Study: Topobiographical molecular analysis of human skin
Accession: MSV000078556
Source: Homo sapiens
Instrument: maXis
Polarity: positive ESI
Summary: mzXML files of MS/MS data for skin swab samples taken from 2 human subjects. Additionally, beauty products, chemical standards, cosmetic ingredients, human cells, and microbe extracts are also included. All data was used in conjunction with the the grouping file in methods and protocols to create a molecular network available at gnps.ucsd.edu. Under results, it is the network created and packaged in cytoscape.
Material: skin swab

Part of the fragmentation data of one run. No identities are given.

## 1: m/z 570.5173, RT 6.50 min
553.4304 100
568.4428 64
371.2282 46
554.4329 36
133.0846 31
221.1396 29
177.1117 28
551.4121 25
552.4127 19
549.3414 15
314.2791 15
263.1559 14
265.1674 14
309.1901 13
126.1373 11
230.1513 11
509.3943 11
451.2270 11
534.3885 11
111.1210 10
135.1000 10
199.1248 10
232.1342 10
309.0843 9
316.3090 9
550.2878 9
114.1360 9
132.9571 9

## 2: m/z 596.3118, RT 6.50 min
163.0749 100
149.0593 66
193.0860 42
341.1013 29
105.0333 25
369.1339 20
221.1163 17
342.1020 15
164.0786 12
399.1425 11
133.0850 10
177.1126 10
194.0909 9
150.0619 7
370.1362 6
400.1514 5
222.1246 4
106.0342 4
415.2565 4
183.2108 4
127.1509 4
271.2670 4
583.4432 4
265.1660 4
416.2488 4
161.1195 4
594.4127 3
327.2037 3

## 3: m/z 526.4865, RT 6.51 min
509.4026 100
327.2011 61
133.0852 50
510.4072 39
507.3923 32
177.1091 24
524.4145 19
508.3904 17
315.2887 12
221.1384 11
199.1226 11
283.1709 11
243.1525 10
271.2632 9
494.3097 9
233.0660 8
239.1444 8
227.1269 8
428.2700 7
511.4099 7
248.0998 7
99.1140 7
102.0646 7
320.7570 7
495.3238 7
166.0921 6
146.0954 6
169.0480 6

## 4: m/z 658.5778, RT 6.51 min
641.4819 100
656.4956 84
642.4866 44
133.0861 36
177.1127 30
271.2640 27
459.2819 24
639.4637 23
265.1606 23
460.2912 21
315.2834 16
309.1843 15
221.1420 14
353.2157 14
183.2063 14
208.1431 14
327.2072 13
636.3458 13
179.1121 13
287.9178 13
179.1866 12
243.1486 12
266.1736 12
614.9182 12
134.0906 12
114.1382 11
252.1735 11
267.1639 11

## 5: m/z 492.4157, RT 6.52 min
483.8505 100
490.3106 40
484.3521 38
484.8539 28
486.3287 26
486.8287 23
392.7492 16
133.0856 15
490.8103 14
395.2280 11
221.1347 11
489.3669 7
485.3477 7
395.7306 7
177.1128 6
274.1734 6
475.8457 5
134.0878 5
364.7829 5
475.3457 5
476.3089 5
227.2380 5
327.1946 5
384.2397 5
393.2473 4
340.7133 4
315.2833 4

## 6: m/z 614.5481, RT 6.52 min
597.4587 100
612.4676 52
415.2539 33
598.4605 32
133.0839 30
595.4374 23
177.1147 13
315.2972 11
416.2610 11
113.1294 10
221.1386 10
582.3531 10
134.0921 9
525.3152 9
178.1158 8
612.8839 8
583.3762 8
183.2139 8
243.1487 8
327.2087 7
128.1517 7
240.1169 7
270.2437 7
283.1831 7
596.4393 7
199.1245 7
439.2752 7
553.4194 7

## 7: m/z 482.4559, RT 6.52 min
465.3782 100
283.1752 49
133.0873 43
463.3614 33
177.1139 27
221.1405 22
466.3833 20
271.2646 18
384.2310 14
309.1928 13
265.1655 13
480.3923 12
155.0972 12
199.1251 12
415.2538 12
450.3143 11
468.3934 11
243.1530 10
309.0809 10
166.0895 10
461.8102 9
467.3836 9
353.2183 8
285.1752 8
450.2776 8
284.1813 7
315.2856 7
124.0804 7

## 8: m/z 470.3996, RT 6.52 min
461.8383 100
462.3372 75
464.3155 58
462.8379 27
464.8151 23
468.8044 21
370.7364 21
468.3013 19
468.3893 15
177.1149 13
465.3198 12
133.0851 11
221.1407 10
463.3513 10
131.0694 9
310.1889 8
362.2225 8
384.2353 8
449.2907 8
373.2112 7
451.3602 7
315.2868 7
212.1463 6
227.2371 6
309.1928 6
453.3239 6
262.1185 5
289.1607 5

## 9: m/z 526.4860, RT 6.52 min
509.4057 100
327.2012 61
133.0859 41
507.3860 36
510.4060 36
177.1118 27
524.4175 23
221.1367 15
508.3922 15
265.1671 14
283.1758 13
199.1245 12
243.1518 11
511.4098 11
509.3109 10
233.0682 9
313.2776 9
227.2391 9
310.1934 9
315.2972 9
271.2596 7
493.4584 7
89.0557 7
103.0775 7
143.1094 7
183.1004 6
188.1041 6
241.1377 6

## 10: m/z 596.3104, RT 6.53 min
163.0754 100
149.0597 54
105.0322 29
193.0845 28
341.1013 25
221.1166 25
415.2539 15
342.1029 11
150.0625 8
164.0780 8
222.1247 8
371.2388 7
399.1378 7
233.0803 6
177.1112 5
369.1290 5
283.1775 5
265.0979 4
416.2439 4
315.2841 4
135.1232 4
400.1417 3
99.1176 3
579.2319 3
396.2828 3
181.2016 3
191.1073 3
243.1524 3

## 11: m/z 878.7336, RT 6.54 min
861.6123 100
133.0867 54
177.1075 48
862.6125 41
315.2918 29
221.1408 26
679.4171 26
863.6268 25
219.1150 23
545.3043 21
135.1116 19
191.1403 19
715.7875 19
397.2333 18
715.4365 18
268.1202 18
672.8192 18
717.9487 18
265.1655 17
858.5806 17
865.9073 17
221.0764 16
456.7553 16
599.2820 16
708.8310 16
729.5195 16
738.3132 16
811.9733 16

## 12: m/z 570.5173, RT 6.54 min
553.4300 100
371.2287 39
568.4403 29
177.1113 21
133.0852 19
554.4342 15
271.2589 14
337.0916 13
551.4067 13
555.4337 12
552.4141 11
465.3800 9
372.2314 9
538.3370 9
353.2179 8
265.1660 8
365.1322 8
222.1379 7
509.3998 7
283.1723 7
119.9779 7
221.1365 7
309.1958 7
428.2651 7
315.2911 6
549.8264 6
195.1272 5
295.6986 5

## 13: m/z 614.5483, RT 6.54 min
597.4557 100
598.4572 28
612.4689 26
133.0860 24
221.1375 23
315.2797 15
265.1630 13
177.1154 13
243.1498 12
415.2567 11
465.3788 11
317.7038 11
309.1858 9
365.1350 9
353.2412 8
227.2364 8
337.1145 7
612.9023 7
301.2136 7
89.0658 7
416.2554 7
222.1449 7
371.2249 7
599.4654 7
327.2011 6
464.2558 6
472.3054 6
578.3163 6

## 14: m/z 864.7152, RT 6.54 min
847.5995 100
848.6071 88
861.6093 66
862.6127 55
133.0855 48
397.2372 42
134.0865 38
177.1109 36
223.1507 35
257.2471 34
97.0971 32
121.0605 32
155.0900 32
618.6018 32
847.4955 31
359.3204 30
527.7499 30
555.3459 30
849.5978 30
178.1051 29
249.1250 29
251.0744 29
265.1595 29
373.2373 29
401.9029 29
419.7620 29
609.4827 29
127.1442 27

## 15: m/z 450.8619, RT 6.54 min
442.3011 100
439.8241 87
442.8039 67
448.8405 59
362.2213 39
440.3210 32
351.7057 31
351.2031 27
340.2091 27
443.3034 25
448.3425 24
133.0854 18
440.8279 17
341.2159 17
348.7151 16
113.1301 15
449.3425 15
276.1563 14
349.2231 13
362.7214 13
177.1121 13
437.2314 11
183.2070 11
243.1489 10
315.2940 10
443.8080 9
287.6852 9
397.2531 9

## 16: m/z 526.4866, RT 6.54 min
509.4052 100
510.4075 32
327.2007 30
177.1144 21
524.4175 19
133.0859 18
507.3886 18
221.1401 13
328.2034 12
508.3932 12
265.1644 12
199.1234 10
428.2643 8
315.2908 8
316.2940 7
183.2062 7
494.8088 7
494.3171 7
271.2541 6
239.1522 6
245.1387 5
447.3501 5
290.2339 4
210.1184 4
287.1728 4
377.3300 4
254.1458 4
166.0896 4

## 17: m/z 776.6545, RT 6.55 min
759.5443 100
773.5632 75
133.0862 68
760.5509 61
177.1127 60
221.1402 54
774.5693 42
265.1651 38
761.5503 32
222.1382 31
257.2528 30
309.1925 28
353.2169 21
271.2596 17
131.0677 16
117.0908 14
178.1115 14
111.1161 14
213.2174 13
485.2952 13
315.2873 13
135.1006 13
266.1649 13
397.2437 12
301.2764 12
591.3585 12
762.5566 12
175.0973 12

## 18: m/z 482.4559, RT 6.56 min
465.3792 100
283.1754 58
466.3794 27
177.1119 22
133.0850 16
284.1780 13
221.1381 12
464.3611 11
463.3648 8
315.2855 8
239.1485 7
227.2354 6
450.2861 6
184.2097 5
195.1239 5
467.3848 5
444.0927 5
114.1424 4
141.1169 4
246.1994 4
320.7515 4
189.0022 4
419.1470 4
265.1698 4
384.7321 4
480.3909 4
133.0144 4
233.0256 4

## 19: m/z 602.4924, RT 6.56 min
365.1366 100
133.0834 81
366.1406 52
261.1098 42
594.4115 38
593.9199 35
596.3893 31
233.0809 26
574.3831 24
177.1107 23
377.2312 21
502.8109 19
599.4692 19
381.0949 17
318.2142 15
600.4731 15
419.8759 15
134.0874 14
317.1672 14
494.8061 14
505.2983 14
570.7390 14
382.0958 13
387.2946 13
595.4301 13
144.0747 13
320.7657 13
479.1741 13

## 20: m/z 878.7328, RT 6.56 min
861.6124 100
862.6190 78
133.0843 66
795.5350 45
716.6118 41
113.0617 38
117.0753 37
315.2950 36
485.2908 36
340.2125 34
863.6255 34
111.1168 33
177.1115 33
359.3378 33
363.0634 33
524.3661 33
792.8138 33
370.0635 32
397.2291 32
810.8459 32
175.0984 30
272.2640 30
737.5031 30
95.0490 29
221.1443 29
231.1265 29
263.0108 29
265.1658 29

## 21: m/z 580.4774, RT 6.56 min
571.9014 100
572.4061 60
133.0845 57
574.3785 39
177.1103 30
577.4184 29
572.9058 28
574.8732 25
575.3815 22
333.1923 20
271.2637 19
337.0967 19
141.1622 18
221.1370 18
289.1638 18
530.3608 18
578.4242 18
523.2631 17
459.2000 16
483.2695 15
564.3814 14
570.3045 14
125.1345 13
355.2453 13
196.0781 13
254.1446 13

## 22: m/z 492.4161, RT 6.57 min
483.8522 100
484.3516 68
486.3253 31
392.7474 28
133.0870 20
177.1139 16
486.8288 15
484.8542 15
485.3598 14
472.2979 10
384.2378 10
489.3640 10
395.2286 9
490.7778 8
490.3762 7
155.1073 7
320.7551 7
131.0680 7
190.1163 7
274.1964 7
462.8344 7
483.3656 7
220.8872 6
289.1606 6
363.2301 6
375.2602 6
464.3112 6
411.2715 6

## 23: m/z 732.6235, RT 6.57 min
715.5198 100
716.5211 51
730.5384 46
133.0859 38
729.5353 35
177.1127 35
265.1633 28
309.1894 22
257.2487 20
221.1370 18
547.3296 17
301.2732 15
315.2865 14
353.2161 14
161.1258 13
113.1341 12
271.2644 11
717.5224 11
371.2262 9
291.1758 9
503.3044 9
726.0046 9
134.0868 8
178.1165 8
529.3354 8
389.3203 8
485.3029 7
397.2401 7

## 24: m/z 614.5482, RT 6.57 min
597.4570 100
598.4597 44
133.0847 23
177.1111 22
315.2898 20
221.1400 18
612.4675 17
265.1593 15
415.2491 15
553.4336 11
227.2380 9
593.3533 9
222.1436 8
599.4595 8
271.2579 8
309.1886 8
316.2957 7
353.2209 7
509.4061 7
416.2521 6
593.8541 6
111.0414 6
600.4542 6
254.1522 6
586.3766 5
604.8841 5
102.0676 5
111.1210 5

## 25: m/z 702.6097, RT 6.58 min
685.5076 100
686.5110 47
133.0853 27
177.1111 20
365.1363 19
687.5178 17
271.2625 17
265.1619 15
503.3031 14
700.5267 14
221.1343 14
309.1832 11
315.2874 11
227.2389 10
337.1085 10
105.0339 8
398.2407 7
504.3199 7
272.2595 7
134.0891 6
215.0346 6
501.2354 6
351.1899 6
546.3262 6
111.1231 6
689.8198 6
181.1241 5
432.2075 5

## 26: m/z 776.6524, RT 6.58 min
773.5574 100
774.5684 70
177.1089 62
309.1896 55
707.4847 53
167.0815 40
133.0828 38
221.1390 38
591.3676 38
315.2898 36
353.2174 36
685.5067 32
693.4813 32
397.2463 31
759.5472 31
327.2038 28
634.2664 28
271.2383 27
178.1149 26
271.2645 26
398.2523 26
371.2925 25
173.0943 24
483.3571 24
665.9521 24
209.0937 23
265.1671 23
340.1797 23

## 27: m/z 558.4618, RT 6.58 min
549.8905 100
550.3947 72
133.0861 40
550.8912 35
552.3696 35
177.1125 23
333.1885 23
551.3902 14
239.1427 13
221.1389 12
289.1625 11
271.2629 11
419.2263 11
135.1001 11
461.2615 11
552.8752 11
458.7943 10
459.2937 10
163.0739 10
290.2300 10
227.1227 10
479.2409 10
461.7686 9
541.3589 9
555.4340 9

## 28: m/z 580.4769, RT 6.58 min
571.9019 100
577.4183 65
133.0861 48
572.4045 45
177.1089 35
574.8854 25
117.0905 24
342.7625 24
574.3805 22
178.1150 20
560.3499 20
365.1408 19
406.7723 18
279.2068 17
401.2097 17
578.4081 17
267.1542 17
573.4009 17
274.1899 15
572.8983 15
102.0687 15
239.0921 15
577.8049 15
227.0342 14
266.1575 14
531.7494 14

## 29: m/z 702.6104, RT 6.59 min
685.5110 100
686.5126 46
133.0863 23
365.1350 20
177.1115 19
221.1383 18
503.3053 16
315.2880 13
687.5139 13
265.1634 12
271.2593 9
272.2662 6
309.1935 5
670.4240 5
227.2357 5
163.0755 5
509.4003 4
597.4624 4
504.3117 4
283.1791 4
415.2532 4
505.3163 4
353.2189 4
371.2238 4
700.5270 4
160.9910 4
219.1196 4
327.1917 3

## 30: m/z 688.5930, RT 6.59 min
671.4941 100
503.3043 91
685.5112 72
686.5152 60
672.4937 52
133.0860 46
177.1121 45
257.2450 32
221.1387 28
271.2613 26
265.1649 24
309.1899 23
315.2884 23
681.9777 18
117.0905 18
254.1429 18
397.2420 18
162.1231 16
258.2512 16
673.5047 15
451.3696 14
134.0893 14
178.1160 13
205.1402 13
674.4960 13
266.1666 13
301.2710 13
415.2656 13

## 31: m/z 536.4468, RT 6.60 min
527.8761 100
528.3776 57
530.3526 33
133.0856 28
436.7740 25
177.1127 25
528.8803 21
530.8580 18
533.3914 12
289.1688 11
221.1357 11
274.1751 11
102.0661 10
295.6840 10
439.7466 10
333.1835 10
481.2770 10
534.3154 10
428.2596 9
118.0930 9
265.1662 9
271.2636 8
531.8548 7
301.2254 7

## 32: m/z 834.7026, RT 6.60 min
817.5868 100
818.5974 45
133.0856 40
177.1158 31
221.1413 26
819.5914 23
832.6044 21
183.2092 15
697.6702 15
105.0681 14
395.7175 14
535.4147 14
89.0621 13
479.7626 13
370.0297 12
323.1385 12
118.0952 11
358.2161 11
616.8236 11
751.5220 11
832.4782 11
113.1316 11
175.9878 10
187.0614 10
212.1611 10
237.1503 10
505.2946 10
509.3877 10

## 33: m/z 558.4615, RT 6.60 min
556.4425 100
549.8895 78
550.3900 41
133.0842 36
550.8945 26
315.2884 18
552.8727 16
459.2813 14
461.2644 14
552.3728 14
458.7946 13
177.1119 12
516.3289 12
163.0756 11
555.4318 10
345.2482 9
554.3818 9
425.2221 9
109.0996 9
105.0326 9
425.7020 9

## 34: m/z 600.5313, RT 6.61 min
583.2350 100
584.2365 38
133.0391 23
177.0498 23
415.1056 21
301.1676 12
365.0068 12
597.2538 12
585.2415 9
598.2560 9
309.0808 7
257.1576 7
178.0492 7
265.0703 6
221.0590 6
353.0888 6
416.1111 5
271.1641 5
315.1782 5
539.2172 5
258.1549 4
222.0650 4
213.1429 4
113.0928 4
327.0798 4
223.0756 3
175.0350 3
131.0232 3

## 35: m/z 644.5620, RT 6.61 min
627.2473 100
133.0400 71
642.2662 42
641.2611 38
221.0607 36
301.1693 35
265.0738 31
177.0493 31
459.1179 25
628.2533 24
117.0486 22
561.1956 22
271.1648 22
371.0970 20
460.1177 19
315.1766 18
134.0463 17
161.0592 16
213.1450 15
327.0796 14
178.0607 13
179.0532 13
398.1010 13
461.1211 13
365.0139 12
629.2377 12
353.0902 12
257.1589 12

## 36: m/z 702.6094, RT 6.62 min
685.2675 100
686.2704 36
503.1286 30
221.0621 26
177.0486 24
365.0047 20
133.0383 19
687.2724 14
117.0509 11
605.2032 11
183.1427 10
227.1600 10
265.0688 9
271.1666 8
315.1795 7
161.0600 6
309.0739 6
509.2339 6
283.0823 6
504.1275 6
327.0869 5
397.1138 5
316.1847 5
700.2686 5
441.1116 5
461.0647 4
256.7976 4
356.1544 4

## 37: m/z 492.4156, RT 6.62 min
483.6783 100
484.1805 51
486.1556 37
484.6835 31
486.6544 31
133.0382 17
177.0479 16
395.0850 12
384.0992 9
487.1605 8
393.1129 7
485.1822 7
221.0564 7
333.0765 7
102.0298 6
124.0367 6
464.1506 6
243.0627 5
472.1333 5
340.0934 5
227.1546 5
265.0614 5
289.0580 4
315.1826 4
155.0426 4
419.0553 4

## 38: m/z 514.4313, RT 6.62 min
512.2348 100
505.6848 70
506.1856 35
495.2143 28
508.1627 23
417.0909 20
133.0393 20
508.6578 14
496.2125 12
506.6856 9
415.1134 9
289.0587 9
177.0473 9
406.1086 8
333.0707 6
309.0809 6
124.0372 6
210.0423 6
102.0312 5
178.0507 5
509.1620 5
117.0503 5
262.0332 5
371.1114 5
362.0950 4
221.0597 4
413.1371 4
315.1750 4

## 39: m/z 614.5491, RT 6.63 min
597.0330 100
598.0358 38
414.9601 24
132.9919 16
220.9801 13
176.9865 9
315.0655 8
173.0297 7
599.0370 7
271.0731 5
415.9581 5
316.0624 4
352.9642 4
227.0790 4
612.0249 4
264.9772 4
308.9718 4
370.9645 4
554.0475 4
600.0447 4
359.0594 3
509.0371 3
183.0784 3
282.9777 3
113.0556 3
326.9706 2
599.1017 2
353.9858 2

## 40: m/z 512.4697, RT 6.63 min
495.0382 100
496.0397 31
132.9919 23
326.9705 22
176.9859 20
301.0603 13
220.9813 10
257.0624 10
264.9752 7
497.0408 6
505.5081 5
213.0716 5
405.9611 5
327.9726 5
414.4665 5
406.4620 5
183.0797 5
308.9728 5
506.0017 5
510.0434 4
198.9824 4
509.0495 4
117.0081 4
282.9760 3
271.0752 3
242.9751 3
451.0417 3
502.9451 3

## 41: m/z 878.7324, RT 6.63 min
861.0007 100
862.0063 69
132.9919 64
315.0645 31
863.0129 23
308.9658 20
678.9158 19
264.9767 18
352.9654 18
271.0755 18
572.9483 14
794.9752 14
111.0381 13
569.1962 13
789.1396 13
741.8228 13
114.9910 12
220.9838 12
161.0003 12
471.9535 12
850.8441 12
117.0098 11
751.2715 11
109.9892 11
179.0012 11
494.4690 11
677.7850 11
781.6149 11

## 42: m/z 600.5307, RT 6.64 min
132.9905 100
176.9865 90
598.0316 74
364.8772 71
583.0250 69
414.9621 55
220.9820 45
593.4991 40
264.9741 31
593.9911 31
597.0336 30
415.9646 28
301.0616 27
260.9216 26
265.9772 25
560.4673 24
502.4518 23
599.0167 23
308.9694 22
183.0817 20
227.0740 20
416.9524 20
326.9717 19
584.0316 19
539.0326 18
542.3091 18
115.0273 17
495.0437 17

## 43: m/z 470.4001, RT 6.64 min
468.0577 100
461.5088 90
451.0432 64
462.0089 58
463.9867 36
464.4886 25
452.0456 21
462.5092 18
132.9907 13
176.9859 12
372.9471 12
361.9640 9
370.9699 8
282.9742 7
220.9796 6
464.9895 6
231.9647 5
453.0427 5
463.0169 5
133.9925 5
453.5007 5
362.9805 4
453.0364 4
242.9764 4
169.0756 4
373.4501 4
271.0675 4
187.9696 3

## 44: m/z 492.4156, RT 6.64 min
483.5065 100
485.9828 46
486.4868 33
484.0068 30
484.5048 25
132.9922 24
489.0175 20
383.9636 18
394.9449 18
395.4541 12
392.4704 11
486.9876 10
301.0550 10
264.9781 9
392.9665 9
485.0085 9
384.4732 8
176.9845 8
209.9655 8
490.0302 7
308.9812 6
395.9493 6
220.9797 6
471.9621 6
232.9049 6
227.0829 6
257.0637 5

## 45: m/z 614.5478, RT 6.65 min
597.2453 100
598.2468 37
415.1056 32
177.0495 17
133.0378 16
315.1765 13
221.0596 10
183.1443 9
599.2489 9
265.0703 7
416.1121 7
271.1661 7
316.1798 6
173.0920 5
353.0935 4
113.0909 4
371.0942 4
553.2385 4
327.0862 4
309.0810 3
227.1570 3
397.1028 3
222.0612 3
283.0760 3
310.0839 3
178.0522 3
243.0665 3
331.0977 2

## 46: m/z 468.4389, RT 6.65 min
451.2021 100
133.0392 25
283.0734 24
452.2062 21
177.0496 16
257.1554 12
362.0929 11
221.0616 9
301.1658 9
453.2090 6
213.1440 6
407.1995 4
284.0759 4
199.0542 4
183.1458 3
265.0701 3
155.0453 3
271.1659 3
243.0618 3
363.1809 3
285.0798 2
135.0484 2
169.1376 2
195.0520 2
113.0927 2
461.6740 2
466.2192 2
134.0428 2

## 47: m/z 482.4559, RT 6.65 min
465.2136 100
283.0753 54
466.2151 28
177.0496 15
133.0383 13
284.0767 7
221.0599 7
315.1758 5
467.2184 4
271.1676 4
265.0731 3
195.0530 3
384.0999 2
127.1040 2
450.1281 2
468.2197 2
178.0533 2
239.0652 2
227.1575 2
199.0538 2
377.1897 2
272.1714 2
461.1154 2
117.0466 1
222.0652 1
287.0811 1
183.1438 1
421.2004 1

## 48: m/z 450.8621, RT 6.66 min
442.1451 100
351.0760 54
439.6669 51
440.1696 36
362.0938 33
340.0882 25
448.6761 24
177.0486 23
133.0375 23
448.1791 17
221.0586 16
443.1466 16
449.1784 14
188.0356 13
440.6660 12
276.0592 12
199.0564 12
283.0699 11
265.0680 11
232.0457 11
301.1714 11
377.0731 10
349.0990 10
254.0515 9
371.1006 9
232.9891 9

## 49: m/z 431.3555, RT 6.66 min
429.1665 100
420.1379 6
133.0389 5
340.0903 4
329.0703 4
428.1202 3
421.1417 2
177.0482 2
199.0540 2
243.0659 2
221.0593 2
265.0744 1
429.6513 1
397.1099 1
141.1121 1
155.0461 1
222.0585 1

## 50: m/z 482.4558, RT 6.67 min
465.3779 100
283.1754 53
466.3820 26
133.0860 18
177.1122 11
284.1781 7
271.2621 6
467.3877 5
265.1624 5
221.1379 5
315.2896 5
239.1478 3
113.1326 3
450.2831 3
384.2311 2
227.2376 2
178.1151 2
183.2108 2
195.1249 2
421.3489 2
199.1215 2
377.3297 1
184.2161 1
299.2544 1
461.7734 1
127.1495 1
147.0655 1
441.2608 1

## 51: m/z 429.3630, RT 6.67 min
133.0862 100
177.1110 53
329.1871 35
199.1300 28
166.0896 27
221.1379 24
144.0743 23
188.0999 22
163.0291 22
155.0958 17
102.0668 16
416.2591 14
265.1677 14
178.1157 14
189.0414 13
427.2616 13
307.1707 11
309.1872 10
277.0945 10
233.0634 9
129.0523 9
161.1169 9
264.2569 9
124.0793 9
232.1285 9
310.2039 9
318.2113 9
329.6844 9
